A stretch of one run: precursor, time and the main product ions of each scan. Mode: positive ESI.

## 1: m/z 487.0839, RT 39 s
m/z	139.0410	317.0291	335.0383	336.0410	487.0886
Intensity	5	23	100	19	53

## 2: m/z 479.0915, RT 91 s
m/z	139.0391	140.0437	141.0440	163.0393	197.0125	205.0494	206.9996	213.0054	225.0065	231.0145	243.0174	244.0233	255.0147	256.0248	257.0258	261.0293	263.0373	271.0613	273.0260	289.0692	309.0286	319.0143	326.0573	335.0554	337.0256	344.0642	345.0246	349.0252	363.0394	364.0434	375.0428	381.0502	382.0539	393.0480	394.0605
Intensity	100	5	2	6	3	3	2	6	8	3	10	2	3	3	2	11	3	3	2	5	2	3	4	2	4	2	5	3	19	4	3	12	3	5	3

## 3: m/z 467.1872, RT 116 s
m/z	123.0462	139.0360	163.0401	259.0542	305.1443	467.1877
Intensity	8	15	9	8	5	100

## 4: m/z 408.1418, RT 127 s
m/z	123.0809	135.0818	138.0659	140.0678	144.0379	149.0941	153.0426	165.0928	166.0445	175.0497	187.0432	189.1272	194.0805	195.0601	195.0867	196.0482	196.0839	201.0723	204.0625	207.1371	210.0764	217.0694	218.0721	223.0682	232.0725	233.0751	234.0715	235.0811	241.0769	242.0802	251.0462	255.0357	269.0558	273.0502	287.0644	320.1072
Intensity	3	3	5	4	7	3	9	3	11	10	2	2	7	7	13	6	2	5	17	8	9	80	4	6	95	5	3	20	100	3	3	2	7	6	11	33

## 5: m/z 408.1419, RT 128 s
m/z	122.0410	138.0660	144.0365	149.0824	153.0424	166.0459	175.0499	194.0800	195.0574	195.0865	196.0477	201.0723	204.0620	210.0776	217.0699	218.0711	223.0679	232.0727	233.0738	235.0796	241.0773	242.0789	243.0740	251.0460	255.0424	269.0554	273.0506	287.0655	320.1076
Intensity	2	6	7	4	9	15	11	9	7	13	4	4	21	9	76	3	10	79	3	20	100	4	3	3	2	6	6	9	32

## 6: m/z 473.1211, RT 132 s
m/z	84.9609	102.9709	194.0810	195.0866	196.0400	241.0737	269.0575	279.0440	280.0458	283.0612	287.0651	296.0324	297.0500	298.0536	301.0666	315.0616	316.0631	317.0658	320.1115
Intensity	42	7	3	10	3	3	3	15	5	5	3	3	66	5	3	100	10	3	3

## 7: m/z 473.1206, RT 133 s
m/z	84.9605	102.9697	120.9825	195.0879	241.0756	269.0537	279.0405	283.0531	287.0690	295.0334	297.0512	298.0540	301.0779	315.0606	316.0610	317.0600	319.0544
Intensity	39	14	5	12	4	3	10	4	4	3	52	8	3	100	10	2	3

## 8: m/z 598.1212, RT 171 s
m/z	139.0389	163.0411	179.0257	205.0505	247.0608	271.0582	275.0585	279.0278	287.0529	289.0739	297.0316	299.0584	311.0510	313.0693	323.0513	329.0610	409.0942	431.0767	449.0851
Intensity	71	29	19	66	27	18	34	23	31	43	20	28	51	24	18	38	41	48	100

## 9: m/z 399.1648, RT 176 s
m/z	103.0536	131.0500	132.0539	145.0481	148.0533	149.0566	160.0538	161.0587	163.0752	164.0779
Intensity	19	100	11	4	40	4	4	4	35	9

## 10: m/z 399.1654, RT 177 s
m/z	85.0299	103.0567	131.0490	132.0517	148.0532	149.0559	161.0618	163.0761	164.0794
Intensity	6	9	100	13	25	7	4	34	5

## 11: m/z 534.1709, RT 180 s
m/z	152.0334	228.0657	246.0735	316.1281	342.0637	342.1115	343.1107
Intensity	6	9	6	14	5	100	18

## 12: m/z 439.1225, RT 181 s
m/z	103.0404	123.0458	137.0581	139.0394	140.0441	147.0451	151.0387	153.0168	165.0208	165.0552	165.0907	177.0188	179.0356	183.0299	191.0324	204.0774	207.0622	221.0446	233.0436	251.0539	291.0818	317.0636
Intensity	6	51	13	100	9	9	8	8	20	22	7	7	27	10	10	8	8	20	23	11	6	10

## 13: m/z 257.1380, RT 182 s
m/z	103.0556	105.0691	107.0502	114.1015	122.0375	122.0723	124.0518	131.0497	133.0646	135.0441	137.0291	137.0593	138.0644	163.0767	165.0903	166.0953	175.0674	202.1236
Intensity	10	15	2	3	10	2	3	38	27	3	2	100	7	5	10	3	2	3

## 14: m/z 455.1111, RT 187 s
m/z	123.0434	135.0417	139.0391	140.0421	151.0389	153.0262	163.0400	165.0183	177.0179	177.0530	179.0343	181.0488	183.0292	191.0327	193.0470	195.0320	195.0653	205.0518	221.0442	223.0597	227.0236	233.0432	234.0482	244.0678	245.0349	251.0568	269.0667	319.0714	329.0349	333.0616	347.0468	365.0570	401.0860	437.1079
Intensity	4	3	100	7	7	2	13	14	2	2	12	10	8	4	2	3	4	6	12	5	5	13	3	3	4	5	3	3	2	9	5	4	5	3

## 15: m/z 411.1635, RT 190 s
m/z	139.0415	409.1856	411.1607
Intensity	7	34	100

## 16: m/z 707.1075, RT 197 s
m/z	139.0394	140.0421	151.0379	153.0193	163.0393	179.0717	205.0497	208.9749	226.9890	231.0138	237.0041	244.9987	247.0577	249.1103	263.0058	289.0710	290.0720	307.0811	327.0122	345.0276	347.0099	361.0205	363.0390	364.0446	377.0175	381.0480	383.0312	389.0178	407.0240	479.0280	497.0380	515.0519	533.0614	547.0364	685.0665	686.0726
Intensity	100	8	7	11	16	3	11	3	4	3	3	3	4	34	3	68	11	3	4	16	5	3	17	7	8	14	4	4	6	3	12	19	9	5	17	5

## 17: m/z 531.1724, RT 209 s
m/z	121.1007	139.0338	153.0185	255.0985	311.1128	312.1155	329.0668	339.1073	357.1147
Intensity	9	5	7	6	100	19	7	12	9

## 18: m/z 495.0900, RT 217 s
m/z	139.0383	140.0444	151.0399	161.0261	163.0402	164.0430	167.0336	194.9960	205.0519	213.0079	231.0233	259.0124	277.0208	289.0725	301.0432	311.0560	327.0173	345.0244	346.0273	363.0376	381.0490	495.0934
Intensity	100	12	5	5	18	9	8	7	14	8	5	6	12	34	7	15	7	16	7	23	17	44

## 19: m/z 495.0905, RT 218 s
m/z	127.0405	139.0392	140.0422	151.0390	163.0421	167.0353	205.0513	222.9913	231.0211	237.0082	241.0023	255.0179	259.0148	277.0211	289.0724	311.0519	345.0317	346.0324	363.0364	364.0367	381.0493	495.0926
Intensity	5	100	12	7	14	16	11	6	8	14	14	7	11	7	29	10	20	6	18	6	13	38

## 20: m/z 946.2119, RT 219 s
m/z	139.0392	140.0426	151.0393	163.0396	167.0344	289.0708	290.0739	307.0821	473.1084
Intensity	100	7	19	2	25	24	4	2	9

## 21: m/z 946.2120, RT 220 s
m/z	139.0391	140.0428	151.0390	153.0531	163.0389	167.0343	168.0355	289.0694	473.1121
Intensity	100	6	28	6	3	36	3	31	10

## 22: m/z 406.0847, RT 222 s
m/z	128.9845	143.0021	167.0710	179.1095	197.1181	201.0071	207.0983	208.1039	219.0166	237.0285	255.0405	303.0498	304.0509	359.0017	377.0199	395.0295
Intensity	4	7	4	12	60	6	18	5	17	23	4	100	17	6	17	12

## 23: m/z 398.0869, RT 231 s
m/z	143.0006	158.9973	161.0114	177.0094	182.9976	183.0387	185.0122	192.0490	201.0075	203.0239	219.0181	237.0286	253.0401	255.0385	287.0546	288.0592	289.0624	317.0579	343.0107	361.0236	362.0283	365.0775	379.0346	380.0396
Intensity	2	5	4	3	2	2	3	2	7	4	16	24	3	3	100	22	5	3	3	18	3	2	17	3

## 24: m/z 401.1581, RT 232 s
m/z	85.0300	98.9763	219.0175	237.0304	286.9890	287.0561	288.0569	289.0617	343.0140	361.0211	379.0285	401.1544
Intensity	5	5	11	15	5	100	39	7	10	12	10	5

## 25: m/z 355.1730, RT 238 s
m/z	95.0851	105.0700	109.0300	121.1020	137.1321	177.1637	193.1131	203.0532	355.1727
Intensity	3	3	4	4	2	12	2	7	100

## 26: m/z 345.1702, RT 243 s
m/z	122.0378	123.0794	131.0515	137.0603	138.0636	151.0751	152.0761	163.0766	175.0749	177.0901	178.0943	195.1030	299.1268	311.1266
Intensity	5	5	12	50	6	36	5	20	6	100	8	22	4	5

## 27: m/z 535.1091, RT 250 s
m/z	105.0198	127.0424	131.0506	137.0580	139.0407	161.0592	163.0737	187.0740	232.0715	287.0540	288.0583	358.1398
Intensity	5	8	24	6	9	4	5	7	11	100	24	5

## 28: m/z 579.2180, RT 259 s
m/z	137.0609	147.0447	159.0414	195.0871	207.1018	382.1391	384.1593	579.2214
Intensity	6	17	7	5	3	11	6	100

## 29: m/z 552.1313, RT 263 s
m/z	119.0495	147.0447	148.0467	149.0470	158.9964	185.0117	192.0483	195.0857	201.0077	203.0220	219.0186	220.0210	221.0340	237.0284	245.0314	261.0273	273.0266	287.0467	291.0397	293.0546	303.0505	304.0533	305.0550	325.0572	328.0791	329.0568	335.0695	347.0634	348.0674	365.0751	366.0835	377.0159	383.0872	395.0196	491.1067	509.1052
Intensity	8	100	10	2	3	3	2	3	5	4	11	2	2	15	3	4	3	4	3	3	32	6	4	7	5	9	2	9	4	25	3	4	6	5	11	3

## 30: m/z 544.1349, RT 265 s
m/z	119.0496	137.0611	147.0443	148.0484	158.9974	161.0128	183.0004	189.0065	201.0042	203.0233	219.0183	237.0277	245.0334	261.0332	273.0306	287.0549	288.0571	291.0411	293.0572	305.0598	317.0563	318.0630	329.0580	345.0494	347.0627	348.0683	361.0246	365.0738	366.0845	379.0374	383.0871	487.0621	491.1085	492.1106	509.1125	525.0961
Intensity	5	2	100	10	5	3	3	4	7	4	11	15	3	3	4	26	5	3	3	4	6	3	4	3	12	3	4	16	3	6	5	2	12	3	3	2

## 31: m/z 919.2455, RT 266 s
m/z	85.0302	127.0386	129.0540	133.0500	145.0501	147.0442	148.0478	165.0547	179.0554	287.0526	291.0867	292.0885	293.1008	303.0511	304.0559	309.0967	310.0999	319.0460	449.1071	450.1045	455.1445	465.1006	466.0906	477.1356	491.1078
Intensity	9	4	7	3	11	100	11	10	6	3	21	5	2	37	5	62	9	14	7	3	4	6	3	13	2

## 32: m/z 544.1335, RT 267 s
m/z	137.0616	147.0443	148.0474	177.0520	195.0829	203.0233	219.0181	237.0265	245.0318	257.0305	287.0555	288.0592	291.0356	317.0612	347.0682	360.9897	361.0284	365.0749	365.2642	366.0772	379.0367	383.0926	473.0951	491.1111	492.0997
Intensity	12	100	16	5	4	5	10	21	6	4	26	6	5	7	7	4	6	17	6	7	5	4	4	12	4

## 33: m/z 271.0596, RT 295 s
m/z	105.0720	119.0486	153.0181	271.0605
Intensity	5	6	19	100

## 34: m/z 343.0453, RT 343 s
m/z	229.0511	240.2312	242.0221	244.0338	255.0273	269.0121	270.0174	282.0187	283.0196	284.0319	285.0060	285.0400	286.0415	297.0091	298.0141	299.0180	300.0289	310.0138	311.0152	312.0288	313.0010	313.0330	314.0002	314.0398	315.0062	315.0365	327.0147	328.0204	329.0249	330.0227	343.0446
Intensity	3	3	6	3	2	3	3	7	5	5	6	42	8	3	4	10	6	4	3	20	30	57	5	8	3	3	17	90	21	4	100

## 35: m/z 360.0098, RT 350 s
m/z	269.0086	270.0161	273.0424	284.0323	285.0422	286.0052	299.0520	300.0328	301.0340	313.0383	314.0408	315.0470	326.0392	328.0580	329.0314	329.0648	330.0348	332.0427	343.0177	343.0445	344.0510	345.0569
Intensity	9	6	12	7	23	11	17	11	15	37	19	17	7	65	46	16	19	7	8	26	100	34

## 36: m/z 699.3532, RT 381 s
m/z	184.0766	537.2991	696.3979	699.3535
Intensity	5	9	6	100

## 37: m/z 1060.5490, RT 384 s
m/z	103.0542	131.0493	132.0532	141.0155	145.0483	159.0286	163.0593	183.1183	191.1806	201.1287	203.1818	211.1488	229.1610	293.1032	307.0821	361.0747	379.0863	389.3195	390.3257	401.3205	402.3269	407.3312	419.3303	420.3334	421.3411	437.3403	449.3452	450.3474	479.3539	480.3628	537.3723	538.3728	539.3732	727.4144	775.4246	893.4695
Intensity	5	100	8	5	5	5	12	5	6	12	6	19	7	21	11	10	6	16	6	28	6	12	42	15	5	10	8	5	8	5	57	15	5	7	6	7

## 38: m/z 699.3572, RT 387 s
m/z	184.0738	537.3076	699.3573
Intensity	4	10	100

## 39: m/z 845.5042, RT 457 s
m/z	184.0763	227.1907	273.1836	313.2768	335.2534	349.2401	365.2305	535.2936	627.4523	843.4898	845.5013
Intensity	12	3	3	7	3	4	5	3	4	14	100

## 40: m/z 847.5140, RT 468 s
m/z	184.0739	275.2010	291.1966	313.2780	314.2762	335.2561	349.2393	365.2339	367.2586	519.3007	567.2773	569.2881	587.4714	603.4586	604.4644	606.4891	691.4060	843.4886	844.4982	845.5037	847.5160
Intensity	5	4	4	9	5	3	3	7	3	6	4	5	4	4	4	3	4	5	9	68	100

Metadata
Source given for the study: food fermentation metagenome
Acquired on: maXis
Preparation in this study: Standard ethanol extraction of foods; C18 reversed-phase UHPLC on Bruker maXis Impact QTOF, positive polarity data-dependent MS/MS.
Sample: material: Oolong tea; extract: ethanol; food item: bamboo mountain; method: C18 RP-UHPLC, positive mode, maXis Impact
Study: GFOP - Food - Plate6 chocolate tea egg
